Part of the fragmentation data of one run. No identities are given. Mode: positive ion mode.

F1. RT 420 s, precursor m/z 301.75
69.0333|0.61 86.0584|1.00 105.0703|0.94 107.0828|0.53 117.0673|0.50
119.0839|0.58 121.0620|0.50 123.0783|0.66 125.0563|0.50 131.0849|0.88
133.0984|0.50 135.0767|0.61 138.0872|0.53 143.0821|0.63 145.0957|0.59
145.0991|0.65 152.1081|0.54 155.0848|0.49 157.0965|0.60 157.1000|0.94
159.0769|0.53 159.0804|0.69 161.0946|0.57 161.0981|0.59 163.0730|0.51
169.0990|0.55 173.0909|0.55 173.0946|0.68 175.1062|0.53 175.1099|0.59
183.1167|0.78 185.0938|0.63 187.1104|0.55 199.1102|0.74 211.1136|0.52
295.1476|0.50

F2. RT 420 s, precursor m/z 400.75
86.0584|1.00 133.0628|0.46 179.1154|0.51 375.1566|0.44 377.1631|0.46
379.1396|0.41 379.1642|0.40 381.1486|0.42 387.1466|0.42 389.1573|0.48
391.1510|0.50 391.1759|0.39 393.1581|0.39 393.1859|0.39 395.1620|0.47

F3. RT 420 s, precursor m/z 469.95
86.0584|0.24 86.0610|0.22 135.0783|0.11 179.1172|0.25 433.1687|0.11
433.1862|0.12 435.1519|0.12 435.1636|0.14 435.1753|0.13 435.1870|0.12
436.9576|0.12 437.1748|0.12 439.1848|0.11 439.1966|0.12 445.1772|0.12
447.1698|0.12 447.1787|0.11 447.1906|0.12 448.2391|0.17 448.2689|1.00
449.1818|0.13 449.1907|0.17 449.1967|0.13 449.2711|0.19 449.2770|0.15
449.2859|0.11 451.1685|0.12 451.2013|0.15 461.1796|0.12 461.1856|0.11
462.2444|0.16 463.1624|0.12 463.1895|0.14 463.1956|0.16 465.1766|0.12
465.1857|0.14

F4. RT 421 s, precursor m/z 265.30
105.0674|1.00 109.0632|0.50 117.0688|0.39 119.0823|0.69 119.0854|0.62
123.0799|0.43 128.0600|0.56 128.0648|0.43 129.0660|0.51 129.0692|0.48
131.0849|0.67 135.0800|0.40 141.0675|0.43 141.0708|0.41 142.0763|0.42
143.0854|0.68 145.0974|0.53 145.1008|0.66 147.0775|0.46 155.0831|0.50
157.0982|0.72 159.0804|0.46 159.1140|0.46 161.0928|0.45 161.0981|0.39
169.0972|0.43 171.0800|0.41 171.1149|0.51 173.0965|0.73 173.1002|0.40
175.1099|0.40 185.0957|0.50 187.1085|0.53 187.1123|0.50 189.0877|0.39
259.1008|0.38

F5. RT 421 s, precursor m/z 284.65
86.0571|0.61 91.0541|0.73 93.0691|0.63 105.0688|0.83 109.0632|0.59
117.0688|0.54 119.0823|0.69 119.0854|0.79 121.0636|0.57 123.0783|0.70
128.0568|0.66 129.0692|0.79 131.0833|0.73 133.1000|0.68 135.0783|0.75
135.0816|0.55 142.0763|0.54 143.0821|1.00 145.0974|0.73 145.1025|0.67
147.0792|0.81 157.0982|0.61 159.0768|0.73 159.1158|0.69 161.0946|0.63
173.0928|0.64 175.1099|0.54 177.0920|0.60 183.1148|0.56 185.0957|0.53
187.1123|0.55 204.0190|0.63 204.0230|0.69 211.1116|0.56 278.1602|0.79
278.1696|0.73

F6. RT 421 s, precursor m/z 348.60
86.0584|0.80 86.0610|0.71 123.0799|0.47 135.0767|0.51 136.0721|0.47
173.0965|0.52 179.1172|1.00 197.0948|0.51 205.1353|0.53 223.1117|0.55
331.1483|0.48 331.1559|0.51 332.1606|0.47 333.1592|0.47 333.1669|0.52
335.1454|0.57 337.1581|0.53 339.1432|0.48 339.1484|0.56 345.1857|0.52

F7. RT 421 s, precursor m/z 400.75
86.0597|1.00 133.0628|0.56 179.1154|0.77 375.1511|0.48 377.1495|0.52
377.1631|0.56 379.1696|0.45 381.1540|0.46 381.1841|0.45 387.1493|0.54
389.1573|0.63 391.1398|0.59 391.1676|0.59 393.1525|0.58 393.1803|0.49
395.1675|0.55

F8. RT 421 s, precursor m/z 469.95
135.0800|0.06 448.2451|0.07 448.2570|0.23 448.2718|1.00 449.2710|0.17

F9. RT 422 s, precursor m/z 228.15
55.0536|0.35 67.0532|0.34 77.0359|0.31 77.0384|0.31 79.0536|0.54
81.0696|0.44 91.0528|0.99 93.0691|0.49 105.0688|1.00 107.0857|0.35
109.0632|0.30 115.0529|0.40 115.0559|0.41 117.0688|0.49 119.0839|0.78
121.0636|0.39 128.0600|0.63 129.0676|0.63 131.0833|0.55 133.0984|0.36
135.0783|0.36 141.0675|0.39 141.0708|0.39 142.0763|0.50 143.0854|0.62
145.0991|0.44 147.0758|0.37 147.0792|0.32 155.0831|0.37 156.0917|0.33
157.0965|0.36 157.1000|0.40 159.0786|0.36 161.0963|0.29 169.1009|0.30
173.0946|0.33

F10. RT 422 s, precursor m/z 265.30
105.0674|0.55 117.0688|0.35 119.0839|0.61 119.0869|0.43 129.0660|0.31
129.0692|0.30 131.0801|0.36 131.0849|0.41 132.0655|0.32 133.0693|0.63
133.0725|1.00 135.0783|0.30 142.0780|0.30 143.0837|0.57 145.0974|0.45
147.0775|0.31 155.0848|0.43 157.1000|0.42 159.0751|0.31 159.0804|0.37
159.1176|0.39 161.0910|0.31 161.0946|0.38 161.0999|0.34 168.0401|0.34
168.0437|0.31 169.0479|0.63 169.0516|0.70 169.0571|0.30 173.0909|0.50
173.0983|0.42 185.0957|0.31 187.1085|0.30 204.0170|0.68 204.0210|0.80
206.0169|0.49

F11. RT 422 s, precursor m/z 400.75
86.0584|1.00 133.0628|0.96 133.0660|0.98 163.0730|0.70 179.1191|0.52
373.1580|0.55 375.1429|0.60 375.1483|0.51 375.1783|0.52 377.1522|0.60
377.1604|0.72 377.1686|0.61 379.1559|0.48 379.1723|0.53 379.1805|0.50
381.1567|0.51 387.1438|0.52 389.1490|0.58 389.1600|0.53 389.1656|0.51
391.1676|0.62 391.1759|0.50 391.1842|0.56 393.1469|0.47 393.1608|0.54
395.1591|0.56 395.1703|0.51

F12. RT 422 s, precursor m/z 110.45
50.0124|0.05 51.0221|0.20 53.0371|0.08 55.0161|0.05 55.0525|0.24
58.0643|0.82 59.0720|0.21 62.9287|0.35 64.9265|0.09 65.0374|1.00
66.0398|0.07 66.0420|0.05 67.0532|0.40 70.0635|0.04 77.0371|0.63
78.0409|0.06 78.0434|0.05 79.0536|0.31 80.0477|0.06 81.0683|0.09
91.0527|0.33 92.0480|0.12 92.0561|0.04 93.0433|0.07 93.0460|0.04
93.0691|0.06 103.0525|0.06 103.9551|0.07 105.0630|0.04 105.0688|0.13
106.0669|0.04

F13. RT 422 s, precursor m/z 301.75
79.0524|0.43 86.0584|0.46 99.0423|0.43 105.0673|0.49 105.0702|0.60
109.0646|0.48 111.0409|0.42 117.0688|0.45 119.0838|0.56 119.0869|0.45
121.0635|0.52 129.0691|0.48 131.0848|0.45 133.0968|0.48 133.1000|0.51
135.0767|0.43 145.1008|0.45 147.0791|0.49 152.1045|0.50 157.0982|0.48
157.1035|0.43 159.0803|0.56 161.0945|0.49 169.0972|0.46 173.0909|0.49
173.0946|0.50 183.1147|0.46 185.0938|0.54 199.1082|0.47 211.1094|0.41
213.0905|0.48 213.1254|0.45 227.1092|0.42 239.1043|0.48 265.1189|0.83
265.1257|1.00

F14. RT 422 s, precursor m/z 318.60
105.0673|0.62 119.0823|0.50 119.0853|0.57 121.0635|0.43 131.0848|0.53
133.1000|0.41 135.0750|0.41 145.0636|0.41 145.0991|0.63 149.0932|0.51
149.0967|0.42 151.0744|0.40 157.0999|0.42 159.0821|0.40 161.0945|0.43
161.0981|0.43 181.0991|0.41 187.1122|0.50 193.0968|0.43 209.1336|0.42
223.1116|0.53 231.1401|0.47 239.1043|0.45 265.1212|1.00 313.1472|0.41
313.1571|0.40 314.1815|0.40 315.1277|0.47 315.1526|0.48 315.1601|0.58
315.1701|0.51

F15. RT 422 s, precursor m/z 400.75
86.0597|0.79 133.0627|1.00 163.0730|0.60 179.1134|0.59 375.1482|0.71
375.1673|0.57 377.1602|0.67 379.1749|0.63 389.1571|0.59 391.1425|0.63
391.1702|0.74 393.1551|0.55 393.1690|0.56 395.1674|0.58

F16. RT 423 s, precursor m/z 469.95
135.0799|0.07 209.1173|0.04 448.2509|0.11 448.2716|1.00 449.2738|0.27

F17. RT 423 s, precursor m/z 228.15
55.0525|0.36 79.0524|0.45 79.0549|0.41 91.0541|0.95 93.0663|0.38
93.0691|0.48 105.0673|1.00 107.0813|0.35 107.0843|0.42 115.0513|0.49
117.0672|0.51 119.0838|0.73 121.0620|0.35 128.0616|0.66 129.0675|0.65
131.0832|0.64 132.0655|0.35 133.0660|0.34 133.0692|0.36 133.0741|0.49
135.0799|0.38 141.0691|0.46 142.0746|0.48 142.0779|0.42 143.0854|0.53
145.1008|0.54 147.0791|0.39 149.0949|0.32 155.0830|0.37 157.0999|0.44
159.0768|0.36 161.0927|0.37 161.0963|0.36 169.0497|0.39 173.0964|0.34
180.0804|0.44

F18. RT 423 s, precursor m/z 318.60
105.0673|0.32 109.0631|0.48 119.0838|0.32 129.0691|0.35 135.0799|0.38
143.0820|0.33 145.0974|0.36 145.1024|0.36 147.0791|0.33 157.0964|0.39
157.1017|0.36 173.0946|0.31 183.1166|0.33 197.0968|0.35 211.1054|0.32
211.1094|0.33 213.1274|0.41 253.1227|0.32 265.1189|1.00 265.1280|0.55
265.1326|0.40 313.1497|0.31 313.1621|0.35 315.1227|0.38 315.1501|0.31
315.1601|0.61 315.1651|0.37 315.1726|0.31 316.1478|0.34 316.1553|0.31

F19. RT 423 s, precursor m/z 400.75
86.0584|1.00 133.0627|0.64 179.1172|0.81 373.1497|0.64 375.1401|0.75
375.1537|0.73 377.1575|0.83 379.1695|0.71 381.1621|0.62 389.1599|0.69
391.1647|0.90 393.1496|0.86 393.1830|0.62 395.1590|0.69

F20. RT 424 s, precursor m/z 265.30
105.0659|0.43 105.0688|0.65 107.0857|0.33 117.0673|0.37 117.0703|0.35
119.0823|0.47 119.0854|0.48 129.0660|0.40 129.0692|0.38 131.0833|0.54
132.0688|0.33 133.0693|0.63 133.0741|0.88 133.0984|0.39 143.0821|0.55
143.0871|0.39 145.0991|0.43 147.0809|0.38 149.0950|0.34 157.0983|0.44
157.1018|0.53 159.0769|0.40 159.0822|0.40 161.0964|0.39 168.0419|0.34
169.0479|0.53 169.0516|0.61 173.0965|0.49 175.1099|0.35 185.0957|0.41
187.1085|0.41 187.1142|0.40 199.1122|0.34 204.0210|1.00 206.0109|0.36
206.0149|0.56

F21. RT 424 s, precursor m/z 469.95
86.0597|0.11 135.0783|0.08 179.1172|0.13 433.1804|0.08 435.1665|0.08
435.1724|0.08 436.9576|0.11 437.1836|0.08 445.1565|0.08 445.1890|0.09
447.1520|0.07 447.1580|0.08 447.1758|0.09 447.2025|0.09 448.2421|0.13
448.2718|1.00 449.1580|0.07 449.1699|0.08 449.1877|0.10 449.2473|0.07
449.2592|0.10 449.2681|0.16 449.2740|0.19 449.2800|0.13 449.2859|0.09
451.1625|0.09 451.1953|0.08 459.1649|0.09 459.1710|0.08 461.1736|0.09
461.1826|0.08 461.2007|0.08 463.1714|0.08 463.1956|0.08 465.1827|0.08
465.2009|0.07

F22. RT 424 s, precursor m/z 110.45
51.0221|0.21 53.0371|0.08 55.0525|0.21 57.0324|0.05 58.0643|0.77
59.0709|0.23 62.9276|0.32 64.9265|0.07 65.0374|1.00 66.0409|0.06
66.0443|0.04 67.0533|0.25 77.0372|0.48 79.0524|0.25 81.0684|0.06
91.0528|0.23 92.0467|0.13 92.0494|0.15 92.0535|0.04 93.0691|0.04
95.0473|0.04 95.0856|0.04 103.0526|0.06 103.9537|0.06 105.0674|0.07

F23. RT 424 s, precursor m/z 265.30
105.0688|0.95 107.0814|0.43 107.0843|0.77 109.0632|0.55 119.0839|1.00
121.0605|0.53 121.0651|0.67 123.0783|0.51 129.0692|0.56 131.0833|0.70
133.0984|0.47 135.0800|0.56 142.0763|0.50 143.0837|0.88 145.0974|0.69
145.1008|0.51 147.0775|0.58 147.0809|0.43 155.0866|0.44 157.0965|0.56
157.1000|0.67 159.0769|0.61 159.0804|0.53 159.1158|0.43 161.0928|0.66
169.1045|0.51 171.1149|0.45 173.0909|0.43 173.0946|0.80 175.1062|0.47
180.0805|0.60 183.1167|0.49 185.0938|0.44 187.1104|0.43 189.0916|0.45
217.1198|0.43

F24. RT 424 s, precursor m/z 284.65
58.0632|0.61 105.0674|0.50 107.0480|0.32 109.0617|0.42 117.0673|0.35
119.0854|0.49 121.0636|0.50 123.0768|0.37 129.0692|0.41 131.0849|0.44
135.0408|0.91 135.0441|1.00 135.0490|0.40 135.0783|0.45 143.0821|0.68
145.0991|0.52 147.0792|0.33 149.0950|0.36 155.0813|0.33 157.0983|0.35
159.0769|0.54 161.0946|0.45 161.0981|0.37 171.1112|0.39 173.0946|0.52
173.0983|0.49 187.1123|0.33 191.1064|0.33 197.0988|0.34 199.1122|0.48
201.1259|0.40 204.0170|0.51 211.1054|0.32 262.1786|0.63 262.1831|0.53
280.1939|0.34

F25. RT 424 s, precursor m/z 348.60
109.0632|0.49 119.0854|0.40 123.0799|0.42 124.9967|1.00 135.0783|0.52
145.1008|0.38 147.0775|0.38 153.0305|0.38 159.0786|0.42 161.0910|0.38
161.0946|0.45 173.0965|0.46 177.0920|0.40 179.1135|0.47 179.1172|0.59
189.0896|0.40 205.1293|0.40 215.1077|0.44 227.1050|0.38 329.1383|0.38
333.1336|0.57 333.1464|0.42 333.1541|0.38 335.1557|0.50 335.1634|0.39
337.1349|0.43 337.1684|0.40 339.1484|0.39 339.1562|0.42 343.1544|0.42
345.1284|0.42 345.1336|0.43 345.1388|0.43 345.1779|0.45

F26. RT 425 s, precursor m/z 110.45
50.0134|0.06 51.0221|0.27 53.0371|0.09 53.0391|0.07 55.0536|0.21
58.0643|0.69 59.0720|0.23 62.9276|0.35 64.9254|0.12 65.0374|1.00
66.0409|0.05 67.0521|0.28 77.0372|0.56 78.0384|0.05 78.0434|0.04
79.0524|0.31 80.0490|0.04 81.0684|0.09 81.0709|0.07 86.0949|0.05
86.0975|0.04 89.0386|0.04 91.0528|0.30 92.0494|0.15 95.0856|0.05
103.0526|0.06 103.0554|0.04 103.9537|0.07 105.0688|0.11 106.0640|0.06

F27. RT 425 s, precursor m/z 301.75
86.0571|0.50 105.0674|0.60 109.0647|0.50 119.0839|0.57 121.0620|0.53
129.0708|0.48 131.0849|0.60 135.0751|0.47 135.0800|0.46 135.0832|0.49
136.0705|0.98 136.0738|1.00 143.0837|0.51 145.0974|0.56 157.0982|0.55
159.0804|0.57 159.1176|0.52 161.0946|0.69 161.0981|0.54 169.1009|0.55
173.0946|0.50 177.0995|0.74 183.1167|0.46 189.0915|0.48 195.1133|0.51
199.1102|0.61 209.0971|0.50 211.1095|0.54 219.1101|0.54 219.1143|0.53
221.1262|0.63 221.1325|0.67 233.1165|0.49 253.1205|0.46 297.1454|0.49
297.1575|0.50

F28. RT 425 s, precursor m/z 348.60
86.0571|0.26 105.0688|0.25 107.0843|0.27 109.0632|0.26 121.0636|0.30
124.9982|1.00 135.0800|0.32 149.0933|0.26 153.0305|0.29 157.1000|0.26
161.0946|0.31 162.0921|0.29 173.0965|0.28 175.0765|0.26 179.1191|0.30
189.0877|0.26 199.1082|0.35 201.0900|0.26 223.1138|0.26 229.1192|0.27
333.1361|0.29 333.1438|0.26 333.1490|0.32 333.1592|0.27 335.1454|0.26
337.1530|0.25 343.1518|0.31 344.1615|0.26 345.1362|0.27 345.1440|0.25
345.1753|0.33

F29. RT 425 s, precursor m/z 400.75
86.0584|0.69 373.1607|0.62 375.1429|0.82 375.1756|0.54 377.1659|0.90
379.1696|0.75 386.1667|0.65 387.1438|0.66 389.1600|1.00 391.1648|0.62
391.1759|0.65 393.1441|0.65 393.1608|0.73 395.1843|0.72

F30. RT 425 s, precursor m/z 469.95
86.0584|0.85 179.1172|1.00 433.1833|0.78 435.1548|0.86 435.1665|0.90
435.1724|0.85 437.1777|0.74 439.1877|0.83 443.1565|0.75 445.1505|0.77
445.1742|0.88 445.1801|0.86 447.1668|0.84 447.1728|0.81 448.2599|0.76
448.2659|0.87 448.2778|0.77 449.1788|0.79 449.1848|0.88 449.1937|0.88
451.1625|1.00 451.1804|0.80 453.1834|0.72 455.1998|0.74 455.2178|0.78
459.1529|0.72 459.1589|0.74 459.1860|0.77 461.1615|0.73 461.1796|0.71
461.1856|0.90 461.1916|0.94 463.1805|0.91 463.1865|0.84 465.2099|0.75
465.2190|0.72

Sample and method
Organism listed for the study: Water
Preparation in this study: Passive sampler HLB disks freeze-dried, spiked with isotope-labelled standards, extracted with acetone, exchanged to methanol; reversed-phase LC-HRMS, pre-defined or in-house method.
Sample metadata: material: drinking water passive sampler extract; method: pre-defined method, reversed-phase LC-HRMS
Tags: Network
Accession: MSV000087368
